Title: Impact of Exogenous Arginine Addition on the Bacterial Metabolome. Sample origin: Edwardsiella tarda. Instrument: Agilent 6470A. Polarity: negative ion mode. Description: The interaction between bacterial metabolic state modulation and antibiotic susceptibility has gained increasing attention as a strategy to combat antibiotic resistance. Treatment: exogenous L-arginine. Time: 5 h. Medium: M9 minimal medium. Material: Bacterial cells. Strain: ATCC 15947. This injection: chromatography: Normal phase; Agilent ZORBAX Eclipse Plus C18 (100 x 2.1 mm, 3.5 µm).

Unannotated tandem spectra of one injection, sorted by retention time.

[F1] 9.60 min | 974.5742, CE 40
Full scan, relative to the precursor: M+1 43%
[267.2323,100]
[495.2728,87]
[218.1455,41]
[218.1723,30]
[152.9944,18]
[602.4904,9]
[78.9579,7]
[791.2159,7]
[548.4854,7]
[156.1443,7]
[92.0611,7]
[611.7477,7]

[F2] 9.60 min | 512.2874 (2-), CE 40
[267.2330,100]
[219.1056,68]
[152.9949,53]
[512.2884,35]
[219.0794,29]
[78.9578,26]
[757.3622,17]
[752.6712,16]
[640.9321,15]
[733.2267,13]
[726.6885,13]
[252.4375,13]
[79.5027,12]
[101.3334,12]
[91.4434,12]

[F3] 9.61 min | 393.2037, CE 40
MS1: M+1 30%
[225.1858,100]
[393.2054,25]
[219.0673,20]
[219.1060,19]
[325.1833,16]
[224.8348,16]
[224.8126,15]
[152.9956,11]
[177.8999,11]
[70.0277,10]
[190.2400,10]
[219.0233,10]
[258.0507,10]
[81.9600,9]
[100.9238,9]
[75.0651,8]

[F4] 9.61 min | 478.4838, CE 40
[281.2487,100]
[78.9579,15]
[196.0374,9]
[140.0107,4]
[282.2518,4]
[214.0485,2]

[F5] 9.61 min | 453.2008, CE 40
[112.9845,100]
[453.2026,47]
[248.9602,30]
[256.2365,23]
[180.9723,18]
[78.9578,11]
[223.1495,10]
[255.2330,10]
[316.9463,4]
[167.0870,4]
[437.1716,4]
[152.9945,3]
[171.0061,2]

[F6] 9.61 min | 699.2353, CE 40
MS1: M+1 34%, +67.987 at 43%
[267.2327,100]
[218.2791,71]
[495.2725,54]
[152.9949,17]
[267.2614,10]
[78.9584,9]
[301.9853,9]
[496.2776,9]
[112.9845,8]
[669.7104,7]
[142.9572,7]
[288.8592,7]
[256.7296,6]
[183.0540,6]
[50.9935,6]
[62.9682,6]
[66.0580,6]
[149.8366,6]

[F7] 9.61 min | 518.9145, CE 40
[218.1071,100]
[253.2179,44]
[152.9950,36]
[78.9580,36]
[450.2673,24]
[134.0466,15]
[267.2349,14]
[284.7563,12]
[136.0998,11]
[301.3133,10]
[62.0346,9]

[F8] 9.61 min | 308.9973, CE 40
[218.0128,100]
[104.9528,66]
[218.0394,48]
[204.9893,42]
[96.9592,23]
[308.9990,23]
[224.9945,23]
[268.9850,20]
[288.9907,20]
[104.9599,14]
[120.0272,13]
[154.0751,11]

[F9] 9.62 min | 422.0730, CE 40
[253.2174,100]
[254.2207,85]
[78.9579,35]
[152.9950,31]
[167.0107,15]
[110.9842,14]
[185.0213,4]
[153.9986,3]

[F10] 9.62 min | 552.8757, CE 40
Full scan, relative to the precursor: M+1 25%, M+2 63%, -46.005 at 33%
[152.9948,100]
[267.2333,81]
[78.9578,61]
[495.2759,21]
[314.9019,20]
[317.8312,20]
[281.2463,19]
[276.1793,18]
[94.9656,18]

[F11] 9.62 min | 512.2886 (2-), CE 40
[218.2903,100]
[267.2334,90]
[152.9951,46]
[512.2899,41]
[253.2179,34]
[218.2640,23]
[78.9577,22]
[303.4433,17]
[155.7792,13]
[177.6224,13]
[140.7015,11]
[135.6882,10]
[139.8643,10]
[95.9647,10]
[78.3257,9]

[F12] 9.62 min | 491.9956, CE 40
[267.2331,100]
[281.2485,33]
[78.9578,25]
[152.9950,24]
[253.2166,14]
[227.2004,12]
[424.2444,9]
[255.2226,9]
[423.2433,8]
[295.2629,6]
[54.9248,6]
[439.7173,5]
[294.2521,4]
[224.0321,4]
[210.0545,4]
[192.8738,4]
[162.9918,4]
[69.9932,4]

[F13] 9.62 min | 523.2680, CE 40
[267.2319,100]
[152.9951,61]
[218.1045,59]
[523.2692,56]
[218.0657,48]
[78.9577,35]
[112.9842,25]
[224.8272,22]
[218.1411,18]
[162.0269,17]
[181.9667,17]
[53.0817,16]
[378.6702,16]

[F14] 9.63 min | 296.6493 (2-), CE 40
[152.9945,100]
[267.2336,88]
[78.9579,26]
[223.5951,25]
[160.9756,20]
[159.9784,20]
[256.9823,19]
[276.9893,19]
[228.9899,12]
[208.7193,11]
[552.1367,11]
[223.5739,11]
[529.7846,11]
[57.7846,10]
[62.0860,10]
[77.4791,9]

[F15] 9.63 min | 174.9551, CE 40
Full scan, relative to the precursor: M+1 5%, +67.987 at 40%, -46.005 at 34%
[146.9602,100]
[118.9651,36]
[174.9553,14]
[160.9757,6]

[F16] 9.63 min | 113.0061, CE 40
[68.9946,100]
[97.9302,23]
[84.9898,14]
[81.9520,9]
[82.0064,7]

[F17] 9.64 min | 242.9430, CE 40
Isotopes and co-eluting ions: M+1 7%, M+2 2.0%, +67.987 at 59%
[174.9553,100]
[146.9602,75]
[118.9650,18]
[218.2585,7]
[160.9763,4]
[218.2384,3]

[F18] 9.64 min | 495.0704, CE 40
[267.2330,100]
[152.9948,12]
[78.9577,5]
[227.0318,3]
[55.0302,2]

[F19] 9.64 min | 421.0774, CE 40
[253.2173,100]
[152.9949,46]
[78.9578,26]
[167.0105,9]
[110.9840,7]
[185.0207,2]
[254.2201,2]
[96.9683,2]

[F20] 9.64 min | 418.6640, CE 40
[110.9842,100]
[108.5846,64]
[62.4203,62]
[55.5981,60]
[169.3980,59]
[55.4987,58]
[78.2221,58]
[67.2935,57]
[171.2239,57]
[122.8628,55]

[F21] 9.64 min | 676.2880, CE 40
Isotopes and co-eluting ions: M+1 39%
[78.9578,100]
[96.9684,62]
[152.9953,45]
[267.2341,41]
[676.2916,30]
[421.2391,17]
[268.2372,8]
[251.7385,7]
[168.2133,6]
[115.1415,6]

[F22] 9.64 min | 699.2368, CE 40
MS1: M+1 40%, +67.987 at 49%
[267.2326,100]
[495.2733,75]
[152.9949,18]
[563.2616,16]
[112.9843,14]
[78.9579,12]
[224.8166,12]
[224.8384,9]
[299.0418,8]
[315.1416,8]
[222.9592,7]

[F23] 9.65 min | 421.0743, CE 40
[253.2172,100]
[152.9949,58]
[78.9578,30]
[167.0104,9]
[110.9841,6]
[254.2208,4]
[96.9683,3]
[185.0208,3]
[171.0058,2]

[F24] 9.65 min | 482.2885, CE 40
[78.9578,100]
[254.2207,79]
[152.9951,46]
[253.2169,31]
[171.0054,23]
[255.2336,13]
[390.2411,12]
[96.9686,8]
[50.8943,4]

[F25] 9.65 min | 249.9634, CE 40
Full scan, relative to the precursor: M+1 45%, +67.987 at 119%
[112.9843,100]
[113.9877,80]
[218.8127,64]
[79.9562,49]
[218.7856,48]
[80.9168,12]

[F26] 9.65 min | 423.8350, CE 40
[255.2236,100]
[152.9950,68]
[78.9579,63]
[253.2172,61]
[254.2206,49]
[227.2014,49]
[154.9993,37]
[153.9984,24]
[80.9622,12]
[110.9843,10]
[167.0106,8]
[96.9685,6]
[256.2259,5]
[169.0146,5]
[168.0139,4]
[171.0056,3]
[112.9881,3]
[196.0371,2]
[255.1918,2]
[185.0216,2]
[140.0099,2]

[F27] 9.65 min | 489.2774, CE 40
[253.2173,100]
[421.2361,73]
[152.9949,40]
[78.9579,28]
[167.0107,8]
[110.9842,7]
[185.0213,3]
[96.9685,2]
[218.2718,2]
[422.2383,2]

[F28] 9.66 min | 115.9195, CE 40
[115.9197,100]
[99.9247,29]
[100.9249,1]

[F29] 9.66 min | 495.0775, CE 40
[267.2333,100]
[152.9949,12]
[78.9579,5]
[227.0330,3]

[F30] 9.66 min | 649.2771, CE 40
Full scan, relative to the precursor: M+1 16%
[78.9578,100]
[152.9949,65]
[219.9164,31]
[171.0064,30]
[649.2809,27]
[421.2373,15]
[267.2340,13]
[310.0024,11]
[96.9685,9]
[308.0002,9]
[353.9942,7]
[115.9190,7]
[309.0018,6]
[302.8006,5]
[369.2789,5]
[352.9929,5]
[195.0079,5]
[425.1343,5]
[239.9433,4]
[66.0263,4]

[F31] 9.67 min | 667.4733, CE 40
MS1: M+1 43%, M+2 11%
[115.9195,100]
[130.9431,44]
[100.9325,23]
[218.2716,12]
[218.2496,10]
[78.9581,4]
[267.2344,4]
[152.9952,3]
[116.9271,3]
[334.8492,3]
[227.2046,3]
[411.9434,3]

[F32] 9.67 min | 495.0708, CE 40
[267.2332,100]
[152.9948,11]
[78.9579,5]
[218.1354,3]
[227.0320,3]

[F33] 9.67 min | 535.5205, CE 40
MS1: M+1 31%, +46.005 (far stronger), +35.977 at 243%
[297.2912,100]
[535.5206,95]
[152.9954,34]
[78.9580,19]
[254.2494,19]
[390.9973,6]
[287.0165,5]
[153.9990,5]
[62.9485,4]
[375.1508,4]
[96.9686,4]
[70.0803,4]
[53.0029,4]

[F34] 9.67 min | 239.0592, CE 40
[223.0280,100]
[102.9556,37]
[74.9892,9]
[91.0206,8]
[190.9927,6]
[224.0285,6]
[218.9865,5]
[149.1432,5]
[139.0249,4]
[117.9880,4]

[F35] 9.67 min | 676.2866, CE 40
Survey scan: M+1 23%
[78.9579,100]
[218.0113,62]
[152.9946,59]
[96.9684,50]
[267.2318,48]
[218.0380,42]
[676.2956,27]
[421.2357,15]
[268.2354,14]
[168.9099,10]
[243.0029,10]
[127.1108,9]
[57.0151,9]
[51.0754,9]

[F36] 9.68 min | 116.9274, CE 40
[116.9277,100]
[99.9247,18]
[100.9247,3]

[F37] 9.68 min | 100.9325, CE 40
[100.9324,100]
[85.9999,4]
[83.9295,1]
[87.0211,1]
[97.9726,1]
[73.0282,1]

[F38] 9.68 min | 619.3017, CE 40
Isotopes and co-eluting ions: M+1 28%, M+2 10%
[152.9948,100]
[78.9579,60]
[421.2364,44]
[218.2587,15]
[619.2998,7]
[96.9684,6]
[218.2376,5]
[329.0540,4]
[267.2325,3]
[478.1965,3]
[273.0911,2]
[115.0184,2]

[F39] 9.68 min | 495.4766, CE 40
[267.2332,100]
[152.9948,12]
[78.9578,5]
[268.2364,5]
[227.0319,2]

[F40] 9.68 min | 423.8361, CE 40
[255.2233,100]
[152.9949,97]
[78.9578,89]
[227.2012,66]
[253.2171,53]
[154.9991,48]
[254.2206,47]
[153.9982,28]
[80.9621,18]
[218.1014,13]
[110.9839,10]
[96.9683,7]
[167.0108,7]
[169.0147,6]
[256.2266,5]
[218.1272,4]
[196.0384,4]
[171.0047,4]
[168.0139,3]
[254.1919,3]
[140.0108,3]
[185.0202,2]

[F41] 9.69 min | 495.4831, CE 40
[267.2332,100]
[152.9948,12]
[78.9578,5]
[268.2361,3]
[227.0323,3]

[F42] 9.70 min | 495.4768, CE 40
[267.2334,100]
[152.9949,11]
[78.9579,5]
[268.2365,3]
[227.0324,3]

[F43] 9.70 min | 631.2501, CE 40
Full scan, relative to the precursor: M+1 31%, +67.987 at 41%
[217.8318,100]
[267.2331,72]
[495.2723,41]
[152.9954,20]
[112.9846,20]
[290.9481,18]
[217.8065,17]
[78.9579,17]
[626.7280,10]
[330.1641,9]
[318.1128,9]
[154.9720,8]

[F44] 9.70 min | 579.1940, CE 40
[152.9949,100]
[78.9578,52]
[267.2325,38]
[217.7916,24]
[268.2360,16]
[217.7644,13]
[102.9559,12]
[465.2843,11]
[220.9833,8]
[153.9986,8]
[517.3077,7]
[112.9847,7]
[96.9684,6]
[306.9207,5]
[443.2212,5]
[174.9776,5]
[310.0735,4]
[540.2773,3]
[173.9967,3]
[238.9335,3]
[170.9413,3]

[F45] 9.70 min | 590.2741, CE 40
[152.9949,100]
[78.9578,54]
[112.9846,30]
[217.7731,25]
[267.2336,23]
[590.2764,20]
[248.9599,12]
[224.8447,9]
[96.9684,8]
[253.2161,8]
[156.0966,7]
[183.9915,7]
[383.8460,6]
[300.3279,6]
[288.7287,5]
[217.8109,5]

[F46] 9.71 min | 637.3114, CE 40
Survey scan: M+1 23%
[152.9948,100]
[78.9578,62]
[421.2351,31]
[267.2323,25]
[575.3128,16]
[218.9254,11]
[218.9534,10]
[464.2799,8]
[96.9683,6]
[115.9199,5]
[171.0057,4]
[542.1456,2]
[51.9612,2]
[90.8657,2]

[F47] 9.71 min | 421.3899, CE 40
[253.2172,100]
[152.9949,78]
[78.9578,39]
[167.0106,8]
[110.9840,6]
[254.2203,5]
[96.9682,4]
[171.0057,3]
[185.0213,2]

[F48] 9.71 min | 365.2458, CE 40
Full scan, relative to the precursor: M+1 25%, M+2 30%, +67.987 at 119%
[160.9754,100]
[240.9902,82]
[297.2424,79]
[132.9799,65]
[63.0472,52]

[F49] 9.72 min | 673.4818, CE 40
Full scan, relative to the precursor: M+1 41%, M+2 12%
[267.2329,100]
[255.2327,35]
[673.4830,15]
[110.9840,6]
[78.9578,6]
[423.2513,3]
[152.9955,3]
[268.2368,3]
[112.9848,3]
[610.0342,2]

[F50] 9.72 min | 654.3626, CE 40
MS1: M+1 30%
[295.2639,100]
[654.3604,39]
[492.3101,35]
[152.9943,27]
[78.9579,19]
[196.0372,9]
[268.0591,7]
[121.9997,7]
[296.2699,5]
[267.2343,4]
[210.1262,4]
[610.9640,4]
[116.9276,4]
[112.0521,3]

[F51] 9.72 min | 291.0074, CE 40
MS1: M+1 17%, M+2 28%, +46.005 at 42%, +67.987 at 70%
[112.9846,100]
[186.9976,70]
[207.0041,59]
[224.8232,47]
[166.9911,46]
[224.8454,43]
[222.9991,42]
[86.9852,40]
[202.9929,38]
[253.2154,36]
[78.9579,33]
[271.0019,31]
[135.0416,31]
[155.0233,31]
[204.9880,31]
[254.8799,30]
[126.8399,28]
[60.9998,27]

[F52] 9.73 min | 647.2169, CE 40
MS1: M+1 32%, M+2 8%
[78.9579,100]
[307.9991,97]
[351.9887,62]
[233.9617,32]
[326.0093,18]
[194.9146,17]
[208.9305,17]
[152.9035,10]
[152.9946,10]
[531.2410,9]
[110.9744,8]
[249.9587,7]
[267.2347,5]
[290.9971,5]
[265.9533,5]
[112.9840,5]
[102.9556,4]
[419.1288,4]
[277.9896,4]
[136.9087,4]
[250.9661,4]
[168.8976,4]

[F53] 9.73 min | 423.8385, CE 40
[227.2013,100]
[255.2232,90]
[78.9578,61]
[152.9948,58]
[253.2171,55]
[254.2203,44]
[154.9989,32]
[153.9983,19]
[80.9622,10]
[110.9838,7]
[167.0104,6]
[169.0159,5]
[256.2268,5]
[196.0365,5]
[96.9681,4]
[140.0102,2]
[187.0255,2]
[168.0137,2]
[214.0484,2]
[185.0201,2]
[64.0734,2]
[250.8517,2]

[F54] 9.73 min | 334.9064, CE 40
[217.7564,100]
[130.9429,66]
[115.9197,56]
[100.9327,32]
[274.9923,16]
[69.9035,13]
[54.0223,12]

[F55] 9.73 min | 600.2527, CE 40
[267.2337,100]
[152.9949,71]
[464.2809,69]
[78.9579,65]
[61.9873,55]
[217.7672,33]
[224.8349,33]
[519.2316,20]
[224.8121,20]
[63.9328,19]
[105.1319,18]
[371.3104,18]
[267.2044,17]
[100.1069,17]
[217.8784,15]

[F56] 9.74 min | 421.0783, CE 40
[253.2172,100]
[152.9948,48]
[78.9578,27]
[167.0104,8]
[110.9841,6]
[185.0214,3]
[254.2214,2]
[253.2390,2]

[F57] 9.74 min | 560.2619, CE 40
[267.2329,100]
[152.9948,46]
[78.9578,21]
[292.0594,13]
[492.2698,10]

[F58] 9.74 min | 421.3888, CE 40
[253.2173,100]
[152.9949,48]
[78.9578,28]
[167.0105,7]
[110.9840,7]
[254.2209,5]
[185.0216,3]
[96.9683,2]

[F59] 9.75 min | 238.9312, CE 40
[223.0278,100]
[102.9556,48]
[74.9895,8]
[92.9999,5]
[52.9461,4]

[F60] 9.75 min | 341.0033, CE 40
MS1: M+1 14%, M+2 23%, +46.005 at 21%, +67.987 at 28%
[219.0891,100]
[216.9881,48]
[219.1147,27]
[300.9887,20]
[236.9944,20]
[289.9971,14]

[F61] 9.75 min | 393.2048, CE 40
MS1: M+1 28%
[225.1851,100]
[218.9973,83]
[393.2056,18]
[352.9860,14]
[334.1215,11]
[78.9579,10]
[159.8132,9]
[306.9434,9]
[76.0993,8]

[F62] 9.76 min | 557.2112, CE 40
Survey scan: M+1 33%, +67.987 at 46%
[253.2165,100]
[218.2009,88]
[421.2385,50]
[152.9945,48]
[78.9579,27]
[489.2256,25]
[167.0102,11]
[148.9568,11]
[279.8752,10]
[55.0292,10]
[312.8264,10]
[279.7514,9]
[281.9148,8]
[319.0257,8]
[265.2049,8]
[163.8240,8]

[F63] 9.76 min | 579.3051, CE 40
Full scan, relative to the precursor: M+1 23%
[267.2324,100]
[152.9949,83]
[78.9578,51]
[517.3046,36]
[218.8321,31]
[102.9557,25]
[218.8085,15]
[238.9311,15]
[268.2370,13]
[217.7930,11]
[217.8470,9]
[153.9981,8]
[112.9842,8]
[535.3199,6]
[306.9190,6]
[342.7583,5]
[149.8247,5]
[342.7076,5]
[77.9921,5]
